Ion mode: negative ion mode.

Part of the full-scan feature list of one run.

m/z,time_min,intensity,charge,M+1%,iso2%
697.512,16.83,4.0e1,-,-,-
234.820,16.84,4.3e1,-,-,-
200.857,16.85,1.0e2,-,-,-
805.622,16.89,7.6e1,-,-,-
101.933,16.90,4.8e1,-,-,-
437.339,16.91,5.0e2,1,32,-
405.269,16.91,1.2e2,-,-,-
199.849,16.92,8.2e1,-,-,-
485.281,16.97,4.9e1,-,-,-
791.477,16.98,9.5e3,-,-,-
792.490,16.98,3.9e3,1,27,6
679.401,16.98,9.6e2,1,38,11
639.370,16.98,2.2e2,-,-,-
112.985,16.98,1.4e2,-,-,-
808.485,16.98,1.2e2,-,-,-
513.312,16.98,5.9e1,-,-,-
693.389,16.98,4.7e1,-,-,-
773.463,16.98,4.5e1,-,-,-
719.431,16.99,1.3e3,1,42,14
685.376,16.99,5.3e2,1,39,-
745.485,16.99,5.1e2,1,50,-
1537.997,16.99,1.5e2,-,-,-
1491.991,16.99,1.2e2,-,-,-
845.419,16.99,8.0e1,-,-,-
837.494,16.99,7.5e1,-,-,-
513.304,16.99,6.6e1,-,-,-
655.365,16.99,5.8e1,-,-,-
737.351,16.99,5.4e1,1,51,-
765.428,16.99,5.3e1,1,51,-
1493.990,16.99,4.9e1,-,-,-
725.417,16.99,4.6e1,-,-,-
777.395,16.99,4.0e1,-,-,-
781.462,17.00,4.6e2,1,49,52
755.410,17.00,6.5e1,-,-,-
715.391,17.00,4.0e1,-,-,-
613.319,17.01,8.1e1,1,36,-
979.560,17.01,6.8e1,-,-,-
683.510,17.02,4.5e1,-,-,-
495.345,17.03,1.1e2,1,34,-
437.339,17.03,7.8e1,-,-,-
